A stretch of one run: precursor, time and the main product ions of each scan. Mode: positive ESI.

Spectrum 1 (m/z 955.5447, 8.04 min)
Mass: 184.0527, 331.2188, 359.2487, 390.0256, 440.3114, 541.3694, 542.3756, 625.4240, 626.4213, 641.4150, 653.3215, 706.3501, 953.6121, 955.5443
RA: 6, 6, 5, 7, 9, 38, 13, 15, 6, 8, 7, 4, 4, 100

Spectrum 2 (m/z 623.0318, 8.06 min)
Mass: 331.9433, 338.1747, 339.1822, 351.9508, 393.9629, 413.9700, 415.9656, 455.9824, 475.9895, 477.9857, 540.0035, 541.0049, 558.0142, 623.0314
RA: 9, 7, 20, 7, 17, 13, 10, 16, 17, 28, 80, 8, 26, 100

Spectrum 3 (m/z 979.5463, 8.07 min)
Mass: 85.0655, 184.0539, 403.2500, 405.1347, 625.4282, 659.4346, 677.3161, 678.3224, 705.3488, 706.3474, 975.6511, 976.5983, 977.6343, 979.5454
RA: 2, 5, 2, 3, 5, 2, 8, 3, 6, 3, 2, 2, 3, 100

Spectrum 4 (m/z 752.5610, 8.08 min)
Mass: 184.0516, 203.1612, 294.3000, 307.2875, 339.1833, 361.2639, 362.2703, 392.2845, 397.2338, 465.2560, 466.2607, 467.2714, 468.2770, 565.4810
RA: 14, 6, 7, 10, 15, 48, 12, 15, 19, 55, 13, 100, 32, 12

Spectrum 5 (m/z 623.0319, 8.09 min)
Mass: 289.9300, 331.9429, 339.1827, 351.9502, 393.9635, 413.9704, 415.9670, 455.9815, 475.9908, 477.9847, 540.0042, 541.0084, 558.0153, 623.0318
RA: 6, 10, 20, 7, 18, 12, 11, 15, 16, 30, 77, 9, 26, 100

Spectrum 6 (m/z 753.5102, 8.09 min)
Mass: 184.0519, 319.2151, 339.1830, 361.2643, 362.2678, 392.2842, 397.2338, 465.2568, 466.2593, 467.2726, 468.2772, 469.2791, 751.4924, 753.5099
RA: 10, 7, 10, 30, 9, 7, 6, 35, 13, 88, 35, 8, 23, 100

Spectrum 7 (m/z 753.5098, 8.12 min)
Mass: 184.0518, 203.1594, 319.2130, 339.1850, 361.2646, 362.2665, 392.2858, 465.2569, 467.2727, 468.2772, 469.2808, 750.4863, 751.4940, 753.5085
RA: 7, 3, 12, 4, 19, 6, 6, 9, 100, 40, 8, 4, 10, 96

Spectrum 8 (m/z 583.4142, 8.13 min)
Mass: 84.9930, 121.0726, 133.0724, 145.0749, 157.0766, 159.0944, 169.0796, 171.0931, 173.1098, 195.0978, 197.1134, 235.1310, 247.1308, 558.0090
RA: 63, 82, 54, 61, 78, 65, 69, 100, 56, 67, 73, 54, 54, 74

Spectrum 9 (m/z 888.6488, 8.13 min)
Mass: 104.0754, 184.0510, 482.3584, 483.3580, 510.3878, 511.3936, 518.4866, 520.5043, 701.6125, 702.6128, 870.6010, 871.6313, 886.6277, 888.6482
RA: 49, 39, 31, 10, 25, 11, 5, 6, 17, 12, 9, 5, 9, 100

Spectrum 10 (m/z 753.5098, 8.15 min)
Mass: 184.0529, 319.2149, 361.2655, 362.2662, 392.2842, 465.2551, 466.2605, 467.2723, 468.2778, 469.2822, 567.4947, 750.4803, 751.4909, 753.5092
RA: 9, 9, 42, 14, 12, 27, 11, 84, 30, 8, 9, 23, 37, 100

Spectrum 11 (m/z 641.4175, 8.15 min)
Mass: 262.2374, 264.2558, 280.2492, 339.1826, 355.1791, 356.1830, 500.4792, 501.4833, 502.4935, 518.4911, 519.4893, 520.5012, 639.4034, 641.4174
RA: 8, 6, 3, 5, 75, 15, 9, 3, 5, 11, 3, 6, 6, 100

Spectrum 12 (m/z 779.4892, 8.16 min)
Mass: 104.0758, 184.0515, 185.0546, 196.0526, 353.1997, 354.2047, 365.1985, 449.2613, 450.2673, 451.2745, 776.5932, 776.6680, 777.4601, 779.4887
RA: 6, 64, 6, 8, 27, 6, 5, 62, 25, 6, 4, 4, 6, 100

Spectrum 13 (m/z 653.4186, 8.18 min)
Mass: 367.1797, 368.1828, 369.1866, 653.4185
RA: 100, 26, 3, 34

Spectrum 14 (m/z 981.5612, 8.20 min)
Mass: 333.2322, 347.0849, 517.2769, 679.3307, 680.3350, 681.3405, 705.3485, 706.3508, 819.5067, 820.5071, 981.5605
RA: 1, 1, 1, 9, 3, 1, 3, 2, 1, 1, 100

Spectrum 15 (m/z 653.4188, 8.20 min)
Mass: 309.2081, 367.1795, 368.1831, 369.1870, 653.4183
RA: 3, 100, 25, 4, 27

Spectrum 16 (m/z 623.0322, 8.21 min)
Mass: 331.9440, 339.1832, 351.9506, 393.9638, 413.9700, 415.9643, 455.9829, 457.9800, 475.9888, 477.9850, 540.0037, 541.0060, 558.0159, 623.0322
RA: 8, 6, 5, 17, 11, 10, 13, 5, 16, 27, 70, 9, 22, 100

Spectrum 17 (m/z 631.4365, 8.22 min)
Mass: 95.0523, 105.0383, 121.0724, 133.0738, 159.0924, 161.1091, 175.1260, 179.0843, 279.1833, 333.2327, 355.1783, 359.2476, 628.5125, 629.5140
RA: 36, 32, 40, 40, 54, 46, 34, 55, 82, 100, 90, 31, 66, 30

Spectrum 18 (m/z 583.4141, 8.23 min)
Mass: 119.0564, 143.0596, 145.0746, 157.0767, 171.0942, 173.1100, 183.0949, 185.1107, 195.0957, 199.1274, 209.1137, 221.1140, 223.1304, 275.1643
RA: 63, 44, 65, 100, 65, 65, 70, 38, 48, 44, 80, 43, 44, 39

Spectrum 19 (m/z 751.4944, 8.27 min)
Mass: 184.0504, 307.2857, 339.1848, 361.2645, 362.2683, 392.2844, 393.1979, 465.2577, 466.2614, 467.2729, 468.2752, 469.2814, 749.4799, 751.4938
RA: 12, 4, 15, 22, 6, 8, 3, 25, 10, 100, 27, 4, 5, 57

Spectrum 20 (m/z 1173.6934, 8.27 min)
Mass: 184.0501, 339.1828, 623.4135, 625.4266, 627.4382, 753.4992, 828.5560, 842.4917, 857.4822, 858.4896, 859.4911, 860.4800, 1171.6940, 1173.6957
RA: 4, 2, 2, 2, 1, 1, 1, 1, 25, 16, 7, 2, 3, 100

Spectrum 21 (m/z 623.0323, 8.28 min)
Mass: 289.9308, 331.9441, 339.1825, 351.9501, 393.9621, 413.9707, 415.9664, 455.9825, 475.9904, 477.9858, 540.0038, 541.0081, 558.0155, 623.0315
RA: 6, 10, 17, 7, 18, 13, 11, 15, 16, 31, 81, 9, 25, 100

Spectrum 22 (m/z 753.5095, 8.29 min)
Mass: 184.0522, 203.1596, 307.2896, 361.2643, 362.2694, 392.2855, 465.2551, 466.2603, 467.2723, 468.2760, 469.2797, 485.2835, 751.4932, 753.5089
RA: 5, 3, 4, 21, 6, 7, 6, 3, 100, 33, 6, 5, 16, 41

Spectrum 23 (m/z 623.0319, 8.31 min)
Mass: 289.9303, 331.9437, 339.1830, 351.9518, 393.9621, 413.9700, 415.9650, 455.9822, 475.9895, 477.9848, 540.0041, 541.0068, 558.0158, 623.0317
RA: 6, 11, 21, 7, 18, 14, 11, 17, 19, 31, 82, 8, 26, 100

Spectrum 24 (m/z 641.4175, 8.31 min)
Mass: 262.2390, 264.2536, 280.2506, 339.1823, 355.1788, 356.1819, 357.1857, 500.4804, 501.4804, 502.4891, 518.4888, 520.5031, 639.4078, 641.4181
RA: 4, 3, 3, 4, 100, 23, 3, 7, 3, 3, 8, 4, 2, 47

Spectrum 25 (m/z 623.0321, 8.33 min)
Mass: 289.9313, 331.9430, 339.1830, 351.9507, 393.9630, 413.9706, 415.9661, 455.9828, 475.9891, 477.9853, 540.0043, 541.0065, 558.0150, 623.0320
RA: 5, 9, 27, 7, 18, 12, 11, 18, 18, 30, 79, 10, 27, 100

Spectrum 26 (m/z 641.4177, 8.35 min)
Mass: 262.2386, 264.2512, 280.2494, 355.1778, 356.1824, 357.1855, 500.4801, 501.4852, 502.4958, 518.4894, 519.4919, 520.5054, 639.4096, 641.4187
RA: 16, 7, 9, 86, 18, 4, 17, 6, 15, 25, 6, 15, 6, 100

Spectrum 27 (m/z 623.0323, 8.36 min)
Mass: 289.9304, 331.9435, 339.1833, 351.9501, 393.9632, 413.9707, 415.9665, 455.9828, 475.9903, 477.9855, 540.0046, 541.0070, 558.0151, 623.0314
RA: 6, 9, 11, 6, 19, 11, 10, 16, 18, 29, 79, 10, 28, 100

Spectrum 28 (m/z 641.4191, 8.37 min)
Mass: 262.2377, 264.2538, 280.2514, 355.1776, 356.1820, 388.1948, 500.4804, 501.4839, 502.4947, 518.4899, 519.4913, 520.5045, 639.4009, 641.4163
RA: 15, 16, 10, 94, 16, 11, 35, 10, 19, 32, 11, 20, 14, 100

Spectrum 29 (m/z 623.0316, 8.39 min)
Mass: 289.9305, 331.9426, 339.1836, 351.9512, 393.9636, 413.9710, 415.9661, 455.9825, 475.9883, 477.9855, 540.0045, 541.0071, 558.0148, 623.0321
RA: 6, 11, 13, 6, 18, 13, 13, 18, 18, 32, 86, 10, 29, 100

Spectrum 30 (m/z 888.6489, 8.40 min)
Mass: 104.0753, 184.0525, 328.1075, 482.3572, 483.3652, 510.3883, 511.3954, 520.5063, 544.3120, 701.6069, 702.6044, 870.6360, 886.6196, 888.6463
RA: 48, 30, 7, 28, 8, 27, 10, 8, 7, 22, 10, 11, 7, 100

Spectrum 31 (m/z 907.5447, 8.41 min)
Mass: 104.0765, 184.0529, 207.9793, 227.1242, 283.0043, 286.0556, 295.1544, 356.2072, 390.0249, 473.2954, 667.5995, 851.5568, 905.6139, 907.5428
RA: 12, 18, 13, 8, 11, 9, 8, 7, 8, 7, 10, 25, 9, 100

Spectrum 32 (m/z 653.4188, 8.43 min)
Mass: 325.1990, 339.1815, 353.1586, 353.2023, 367.1797, 368.1826, 369.1893, 568.4222, 590.4027, 650.4148, 651.4197, 653.4180
RA: 2, 3, 2, 2, 72, 15, 3, 1, 2, 1, 3, 100

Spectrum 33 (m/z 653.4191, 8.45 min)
Mass: 325.2012, 353.1621, 353.1970, 367.1798, 368.1833, 369.1829, 371.2098, 650.4205, 651.4106, 653.4179
RA: 2, 1, 2, 52, 11, 2, 1, 1, 2, 100

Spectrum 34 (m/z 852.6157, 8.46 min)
Mass: 71.0479, 85.0656, 184.0508, 428.3123, 509.2837, 569.3104, 570.3073, 667.6026, 668.6086, 669.6102, 671.5189, 789.4753, 790.4762, 795.5161
RA: 6, 6, 35, 8, 14, 28, 7, 100, 63, 16, 14, 8, 8, 12

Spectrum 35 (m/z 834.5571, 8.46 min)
Mass: 85.0668, 184.0520, 185.0547, 305.2003, 306.2045, 309.3036, 507.2683, 508.2723, 631.5292, 632.5345, 649.5421, 650.5405, 831.5536, 832.5924
RA: 5, 100, 7, 22, 6, 7, 26, 6, 34, 15, 10, 6, 5, 16

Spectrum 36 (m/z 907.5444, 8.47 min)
Mass: 104.0755, 184.0521, 329.2262, 347.0871, 651.2968, 652.3113, 659.3652, 660.3664, 661.3658, 745.4898, 903.6725, 904.6629, 905.5948, 907.5443
RA: 1, 1, 1, 1, 3, 1, 7, 3, 1, 1, 1, 1, 1, 100

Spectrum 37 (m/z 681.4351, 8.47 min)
Mass: 329.2028, 343.1798, 353.2004, 369.1965, 370.1998, 387.2070, 399.2066, 429.2180, 430.2228, 621.4124, 622.4168, 623.4252, 678.4261, 681.4349
RA: 1, 1, 4, 22, 6, 3, 3, 9, 3, 5, 2, 2, 1, 100

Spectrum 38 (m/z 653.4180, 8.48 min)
Mass: 325.2101, 339.1826, 341.1919, 353.1985, 354.2021, 367.1793, 368.1840, 369.1910, 371.2078, 544.4673, 627.4756, 650.4022, 651.4153, 653.4181
RA: 2, 6, 3, 5, 3, 28, 6, 4, 3, 2, 3, 2, 6, 100

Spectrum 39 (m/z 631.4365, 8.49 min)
Mass: 179.0844, 223.0450, 262.2386, 266.2330, 355.0596, 356.0639, 486.4631, 487.4665, 504.4742, 505.4786, 506.4805, 628.4382, 629.4488, 631.4374
RA: 30, 13, 60, 23, 17, 14, 83, 40, 100, 35, 16, 30, 23, 14

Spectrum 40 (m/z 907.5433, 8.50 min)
Mass: 104.0756, 132.0753, 184.0514, 283.0081, 538.5139, 651.2986, 659.3636, 660.3625, 767.4694, 768.4803, 851.5380, 851.5796, 852.5524, 907.5441
RA: 4, 3, 5, 2, 2, 3, 7, 3, 4, 2, 2, 2, 2, 100

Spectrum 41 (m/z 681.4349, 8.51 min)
Mass: 231.1199, 353.2001, 354.2024, 369.1947, 370.2030, 399.2066, 400.2118, 429.2188, 430.2289, 621.4154, 622.4144, 625.4286, 679.4265, 681.4338
RA: 2, 9, 3, 18, 5, 16, 2, 9, 3, 6, 2, 2, 2, 100

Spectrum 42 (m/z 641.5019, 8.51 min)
Mass: 95.0537, 260.2227, 262.2377, 264.2548, 280.2500, 334.2993, 355.1793, 498.4639, 499.4681, 500.4799, 516.4758, 517.4789, 518.4869, 520.5082
RA: 11, 43, 19, 11, 16, 26, 19, 92, 35, 28, 100, 46, 22, 14

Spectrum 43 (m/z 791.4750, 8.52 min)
Mass: 104.0751, 161.1075, 184.0520, 185.0213, 243.0675, 333.2281, 515.2587, 516.2640, 517.2739, 518.2783, 731.4997, 788.5873, 789.5234, 791.4731
RA: 1, 1, 16, 1, 2, 1, 16, 5, 16, 5, 2, 1, 1, 100

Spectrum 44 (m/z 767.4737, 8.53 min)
Mass: 161.1085, 184.0518, 185.0548, 333.2315, 491.2584, 492.2591, 517.2726, 518.2796, 767.4731
RA: 3, 100, 5, 4, 12, 3, 9, 2, 69

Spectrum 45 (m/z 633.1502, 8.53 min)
Mass: 145.0750, 223.0476, 262.2381, 263.2410, 284.9965, 299.0489, 355.0598, 357.0614, 486.4663, 487.4668, 505.4765, 613.4315, 631.4457, 633.1511
RA: 3, 3, 4, 3, 3, 3, 4, 6, 5, 4, 3, 3, 6, 100

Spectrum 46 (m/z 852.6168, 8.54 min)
Mass: 85.0665, 113.1019, 184.0521, 425.2986, 428.3090, 509.2868, 569.3038, 570.3130, 667.6035, 668.6060, 669.6117, 791.4775, 792.4772, 795.5124
RA: 9, 6, 19, 5, 10, 8, 12, 5, 100, 51, 15, 9, 6, 4

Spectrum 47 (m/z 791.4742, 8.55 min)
Mass: 104.0745, 146.9547, 184.0518, 509.2841, 515.2573, 516.2606, 517.2743, 518.2779, 731.5022, 732.5043, 735.5165, 788.5741, 789.5120, 791.4744
RA: 3, 3, 64, 6, 19, 7, 19, 6, 8, 3, 4, 5, 8, 100

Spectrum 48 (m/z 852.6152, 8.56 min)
Mass: 85.0663, 99.0849, 141.1372, 155.1545, 184.0515, 253.2743, 425.2964, 428.3100, 569.3079, 665.5924, 667.6033, 668.6062, 669.6086, 795.5101
RA: 6, 5, 6, 5, 21, 5, 7, 7, 14, 5, 100, 52, 7, 6

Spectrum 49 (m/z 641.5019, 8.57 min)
Mass: 260.2227, 262.2382, 280.2505, 334.3008, 498.4627, 499.4688, 500.4783, 502.4929, 516.4750, 517.4796, 518.4904, 519.4939, 520.5045, 639.4198
RA: 45, 55, 42, 33, 98, 40, 83, 31, 100, 52, 72, 24, 38, 27

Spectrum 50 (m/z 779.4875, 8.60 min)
Mass: 184.0514, 185.0566, 196.0532, 353.1987, 387.2787, 449.2600, 450.2663, 451.2775, 679.4036, 775.5987, 776.5959, 777.4931, 777.6166, 779.4886
RA: 100, 8, 5, 17, 4, 25, 8, 7, 5, 5, 5, 5, 5, 36

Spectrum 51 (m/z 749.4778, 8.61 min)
Mass: 184.0516, 185.0555, 303.2053, 321.3005, 339.1829, 340.1859, 361.2645, 392.2834, 433.2670, 434.2715, 465.2591, 613.5540, 747.5955, 749.4774
RA: 41, 3, 3, 3, 35, 7, 9, 2, 15, 5, 2, 2, 2, 100

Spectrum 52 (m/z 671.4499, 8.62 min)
Mass: 262.2386, 308.2845, 355.1787, 356.1811, 373.1896, 415.2037, 416.2069, 528.5140, 529.5152, 546.5244, 548.5366, 611.4285, 612.4324, 671.4498
RA: 3, 2, 17, 4, 4, 9, 2, 4, 2, 5, 1, 13, 5, 100

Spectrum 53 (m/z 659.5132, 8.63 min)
Mass: 245.2099, 262.2380, 263.2414, 292.2506, 296.2459, 350.2955, 486.4647, 498.4630, 516.4742, 517.4775, 518.4808, 534.4861, 535.4881, 536.4942
RA: 6, 77, 16, 5, 19, 8, 9, 9, 81, 34, 6, 100, 40, 9

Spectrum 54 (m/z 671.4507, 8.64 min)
Mass: 262.2362, 355.1795, 356.1825, 373.1890, 415.2016, 528.5123, 529.5166, 546.5205, 547.5236, 611.4293, 612.4359, 613.4438, 669.4189, 671.4498
RA: 5, 22, 4, 6, 10, 7, 4, 10, 4, 13, 6, 3, 4, 100

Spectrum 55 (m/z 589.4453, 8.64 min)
Mass: 169.0769, 171.0946, 185.1123, 187.0910, 191.0853, 195.0952, 197.0744, 213.1082, 231.1209, 297.1721, 315.1831, 316.1850, 558.0160, 587.5494
RA: 32, 23, 22, 27, 27, 38, 24, 64, 43, 49, 79, 24, 22, 100

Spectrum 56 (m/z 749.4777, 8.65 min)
Mass: 184.0523, 185.0553, 303.2036, 339.1826, 361.2658, 362.2713, 392.2841, 433.2644, 434.2656, 465.2544, 613.5540, 746.6044, 747.5651, 749.4763
RA: 100, 6, 4, 24, 18, 4, 7, 16, 7, 4, 9, 5, 4, 63

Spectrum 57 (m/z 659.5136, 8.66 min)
Mass: 245.2103, 262.2383, 263.2414, 292.2502, 296.2457, 350.2972, 486.4634, 498.4641, 516.4752, 517.4781, 518.4805, 534.4856, 535.4893, 536.4918
RA: 6, 77, 14, 6, 19, 7, 9, 7, 83, 33, 6, 100, 38, 7

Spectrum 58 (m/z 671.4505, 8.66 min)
Mass: 262.2397, 355.1783, 356.1811, 357.1933, 369.1934, 373.1920, 415.2020, 528.5134, 546.5243, 547.5250, 548.5378, 611.4278, 612.4305, 671.4509
RA: 6, 18, 7, 3, 4, 3, 6, 5, 8, 3, 3, 18, 8, 100

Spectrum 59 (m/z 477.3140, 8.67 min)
Mass: 107.0154, 125.0303, 135.0171, 153.0300, 154.0336, 165.0681, 171.0424, 172.0462, 253.0533, 305.1603, 365.1837, 366.1873, 417.2896, 477.3143
RA: 4, 13, 6, 40, 3, 3, 28, 2, 2, 12, 21, 5, 11, 100

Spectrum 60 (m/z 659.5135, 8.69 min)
Mass: 262.2384, 263.2417, 278.2343, 292.2507, 296.2453, 350.2961, 486.4619, 498.4624, 516.4751, 517.4784, 534.4855, 535.4895, 536.4954, 657.4351
RA: 72, 15, 5, 6, 17, 6, 8, 6, 79, 32, 100, 35, 7, 11

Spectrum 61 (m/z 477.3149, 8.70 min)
Mass: 125.0310, 135.0162, 153.0303, 154.0341, 165.0678, 171.0419, 172.0458, 305.1628, 365.1842, 366.1863, 417.2923, 418.2934, 475.3370, 477.3137
RA: 10, 6, 63, 5, 8, 40, 4, 19, 18, 5, 16, 3, 6, 100

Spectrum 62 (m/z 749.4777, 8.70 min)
Mass: 184.0517, 339.1829, 340.1861, 361.2622, 392.2870, 431.2489, 433.2648, 434.2684, 461.2290, 613.5516, 705.4870, 747.4611, 747.5828, 749.4780
RA: 40, 38, 11, 6, 2, 2, 17, 7, 2, 3, 2, 6, 2, 100

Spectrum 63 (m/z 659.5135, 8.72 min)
Mass: 245.2106, 262.2378, 263.2419, 296.2457, 350.2957, 369.1948, 486.4628, 498.4638, 516.4752, 517.4778, 518.4811, 534.4855, 535.4901, 657.4355
RA: 7, 73, 15, 20, 7, 9, 8, 6, 81, 31, 7, 100, 40, 48

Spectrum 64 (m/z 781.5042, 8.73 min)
Mass: 184.0521, 185.0542, 196.0529, 309.2299, 353.1991, 354.2013, 355.2053, 387.2826, 449.2623, 450.2659, 451.2764, 452.2818, 779.4898, 781.5035
RA: 31, 1, 1, 1, 33, 8, 2, 3, 12, 4, 13, 6, 10, 100

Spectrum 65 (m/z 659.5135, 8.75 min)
Mass: 245.2107, 262.2380, 263.2420, 296.2455, 350.2959, 486.4625, 498.4636, 516.4746, 517.4788, 518.4825, 534.4859, 535.4899, 536.4921, 657.4340
RA: 6, 73, 14, 17, 6, 7, 6, 84, 32, 7, 100, 41, 8, 38

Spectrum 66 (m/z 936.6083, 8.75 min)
Mass: 151.0871, 184.0513, 518.4940, 566.5485, 767.4716, 793.4925, 797.5328, 798.5403, 880.6025, 882.5937, 933.5302, 933.6064, 934.6269, 936.6080
RA: 1, 1, 1, 1, 1, 1, 1, 1, 1, 1, 1, 1, 1, 100

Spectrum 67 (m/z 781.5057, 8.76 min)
Mass: 95.0135, 184.0517, 185.0548, 196.0526, 353.1996, 387.2812, 388.2843, 393.2859, 413.2620, 451.2738, 452.2841, 778.5768, 779.4899, 781.5043
RA: 3, 100, 6, 5, 16, 11, 3, 3, 4, 8, 4, 3, 9, 40

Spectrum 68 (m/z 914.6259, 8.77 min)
Mass: 104.0750, 257.2112, 280.2516, 376.3115, 394.3254, 510.3899, 554.4914, 555.4915, 572.5013, 573.5060, 734.5615, 910.7182, 911.7219, 912.7202
RA: 39, 62, 60, 24, 34, 30, 42, 30, 53, 22, 24, 85, 100, 45

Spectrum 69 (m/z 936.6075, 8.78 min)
Mass: 184.0515, 283.0032, 518.4850, 519.4947, 557.4424, 566.5489, 567.5515, 797.5260, 798.5419, 879.5969, 880.5766, 933.5561, 934.6212, 936.6086
RA: 8, 8, 5, 7, 5, 9, 8, 6, 5, 7, 6, 7, 7, 100

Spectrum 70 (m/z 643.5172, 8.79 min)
Mass: 262.2376, 263.2417, 264.2529, 280.2500, 500.4793, 501.4814, 502.4929, 518.4908, 519.4940, 520.5035, 522.5211, 640.5156, 641.4382, 641.5159
RA: 65, 13, 19, 29, 95, 31, 22, 100, 33, 23, 20, 15, 10, 9

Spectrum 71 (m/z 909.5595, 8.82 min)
Mass: 104.0763, 132.0740, 184.0520, 283.0077, 305.1999, 313.2608, 653.3129, 654.3151, 659.3636, 660.3696, 747.5048, 851.5667, 852.5631, 909.5591
RA: 2, 1, 1, 1, 1, 1, 2, 1, 7, 3, 1, 1, 1, 100

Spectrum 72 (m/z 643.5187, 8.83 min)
Mass: 95.0524, 262.2383, 263.2424, 264.2545, 280.2494, 500.4791, 501.4828, 502.4934, 518.4899, 519.4933, 520.5014, 522.5212, 640.5136, 641.4395
RA: 7, 66, 14, 8, 28, 94, 41, 18, 100, 31, 25, 18, 9, 15

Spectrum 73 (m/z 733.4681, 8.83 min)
Mass: 184.0516, 321.3055, 322.3044, 329.2040, 369.1938, 370.1957, 387.2091, 429.2185, 430.2229, 449.2599, 450.2677, 673.4442, 674.4473, 733.4664
RA: 14, 2, 1, 2, 19, 4, 2, 11, 3, 8, 2, 6, 3, 100

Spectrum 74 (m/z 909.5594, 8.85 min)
Mass: 104.0762, 132.0737, 184.0529, 283.0055, 313.2614, 653.3123, 654.3196, 659.3642, 660.3695, 727.5913, 747.5046, 851.5527, 852.5518, 909.5610
RA: 3, 1, 1, 1, 1, 3, 1, 8, 3, 1, 1, 1, 1, 100

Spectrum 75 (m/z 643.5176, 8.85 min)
Mass: 95.0535, 262.2379, 263.2420, 264.2521, 280.2502, 387.2104, 500.4798, 501.4821, 502.4947, 518.4902, 519.4949, 520.5032, 522.5202, 641.4360
RA: 7, 64, 14, 9, 22, 7, 100, 34, 14, 99, 41, 15, 15, 7

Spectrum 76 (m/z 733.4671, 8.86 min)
Mass: 184.0518, 285.1962, 321.3060, 361.2577, 369.1942, 370.1985, 387.2048, 428.3692, 429.2195, 449.2589, 673.4465, 674.4383, 731.5026, 733.4671
RA: 25, 2, 4, 2, 15, 2, 3, 2, 9, 6, 4, 2, 2, 100

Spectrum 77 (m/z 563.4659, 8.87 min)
Mass: 109.0696, 135.0889, 184.8686, 215.1600, 233.1732, 282.2654, 299.2931, 310.2990, 313.2641, 314.2628, 327.3285, 560.4825, 561.1313, 561.3954
RA: 10, 18, 17, 15, 11, 45, 13, 55, 100, 12, 15, 9, 9, 24

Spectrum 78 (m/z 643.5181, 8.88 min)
Mass: 256.2489, 262.2382, 263.2411, 264.2510, 280.2504, 334.3013, 500.4794, 501.4824, 502.4907, 518.4899, 519.4936, 520.5030, 522.5214, 625.5068
RA: 4, 64, 15, 5, 25, 6, 99, 38, 13, 100, 36, 11, 6, 6

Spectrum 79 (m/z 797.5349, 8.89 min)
Mass: 104.0752, 132.0732, 184.0514, 185.0548, 333.2309, 467.2780, 527.2952, 528.2995, 529.3032, 737.5400, 794.5098, 794.5720, 795.5221, 797.5341
RA: 8, 4, 100, 8, 7, 2, 35, 11, 2, 3, 3, 2, 3, 26

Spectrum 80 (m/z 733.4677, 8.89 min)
Mass: 175.1250, 184.0512, 285.1914, 321.3046, 322.3070, 339.1829, 352.3103, 361.2644, 369.1978, 429.2187, 449.2613, 587.4650, 679.4696, 733.4697
RA: 9, 100, 21, 50, 10, 6, 10, 11, 6, 8, 12, 7, 8, 49

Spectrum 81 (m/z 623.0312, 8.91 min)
Mass: 289.9305, 331.9432, 351.9506, 393.9631, 413.9701, 415.9667, 455.9836, 457.9802, 475.9887, 477.9856, 540.0037, 541.0067, 558.0143, 623.0324
RA: 5, 9, 7, 16, 10, 12, 15, 5, 16, 30, 82, 10, 29, 100

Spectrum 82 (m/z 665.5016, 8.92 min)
Mass: 129.9749, 147.9878, 300.2789, 329.1015, 359.2118, 538.5182, 539.5190, 540.4729, 541.4749, 542.4754, 558.4847, 559.4887, 560.4911, 665.5014
RA: 18, 96, 9, 5, 5, 25, 9, 96, 41, 6, 100, 44, 8, 99

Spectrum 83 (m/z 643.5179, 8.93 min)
Mass: 245.2104, 256.2479, 262.2379, 263.2411, 280.2500, 281.2534, 334.2997, 500.4792, 501.4827, 502.4857, 518.4902, 519.4935, 520.4963, 625.5068
RA: 4, 4, 68, 14, 25, 5, 4, 99, 39, 7, 100, 37, 8, 4

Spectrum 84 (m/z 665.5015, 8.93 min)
Mass: 129.9745, 147.9876, 300.2792, 381.1963, 538.5166, 539.5207, 540.4734, 541.4760, 542.4810, 558.4837, 559.4882, 560.4930, 663.4612, 665.4999
RA: 19, 84, 4, 5, 23, 8, 91, 35, 6, 96, 34, 8, 4, 100

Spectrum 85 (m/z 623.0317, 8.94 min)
Mass: 262.2391, 331.9437, 351.9507, 393.9640, 413.9705, 415.9658, 455.9819, 457.9791, 475.9895, 477.9855, 540.0035, 541.0055, 558.0143, 623.0320
RA: 9, 8, 5, 18, 9, 12, 17, 4, 16, 27, 79, 9, 24, 100

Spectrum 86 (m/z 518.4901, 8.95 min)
Mass: 81.0350, 93.0373, 95.0538, 109.0703, 256.2506, 262.2379, 263.2409, 280.2502, 281.2522, 334.2993, 500.4796, 501.4832, 502.4864, 518.4905
RA: 7, 5, 6, 8, 7, 16, 5, 34, 14, 9, 100, 38, 8, 43

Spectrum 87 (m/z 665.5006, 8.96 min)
Mass: 129.9749, 147.9878, 300.2776, 500.4791, 518.4984, 538.5167, 539.5190, 540.4730, 541.4774, 542.4809, 558.4843, 559.4863, 560.4888, 665.5003
RA: 18, 83, 5, 3, 3, 19, 7, 91, 34, 7, 95, 39, 6, 100

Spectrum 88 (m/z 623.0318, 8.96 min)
Mass: 262.2382, 331.9442, 351.9503, 393.9644, 413.9710, 415.9667, 455.9831, 457.9785, 475.9887, 477.9852, 540.0038, 541.0071, 558.0145, 623.0323
RA: 11, 8, 5, 14, 10, 9, 16, 6, 18, 30, 79, 9, 28, 100

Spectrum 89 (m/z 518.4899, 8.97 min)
Mass: 93.0376, 97.0691, 109.0706, 119.0565, 133.0732, 262.2386, 263.2429, 280.2503, 281.2522, 334.3019, 500.4794, 501.4820, 502.4852, 518.4902
RA: 4, 6, 5, 4, 4, 22, 5, 43, 10, 7, 100, 36, 5, 31

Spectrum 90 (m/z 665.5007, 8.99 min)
Mass: 129.9747, 147.9879, 300.2756, 381.1941, 500.4773, 538.5168, 539.5205, 540.4731, 541.4774, 542.4856, 558.4834, 559.4888, 560.4924, 665.4994
RA: 15, 85, 5, 3, 3, 22, 7, 92, 37, 6, 100, 35, 5, 93

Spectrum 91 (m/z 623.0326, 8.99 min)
Mass: 262.2388, 289.9291, 331.9435, 351.9525, 393.9644, 413.9701, 415.9658, 455.9829, 475.9889, 477.9860, 540.0039, 541.0074, 558.0157, 623.0320
RA: 9, 5, 10, 7, 17, 11, 11, 14, 16, 33, 76, 9, 26, 100

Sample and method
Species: Sarcophyton glaucum
Instrument: maXis
Study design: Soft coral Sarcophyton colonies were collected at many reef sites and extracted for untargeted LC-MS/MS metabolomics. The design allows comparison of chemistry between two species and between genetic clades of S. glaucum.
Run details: genotype: clade F; method: C18 reverse phase, ESI positive, maXis; extract: dichloromethane-methanol (1:1); material: soft coral tissue, dried; latitude and longitude as deposited: 7.54 N, 134.47 E
Dataset: Sarcophyton coral samples from Palau
Tags: coral
Repository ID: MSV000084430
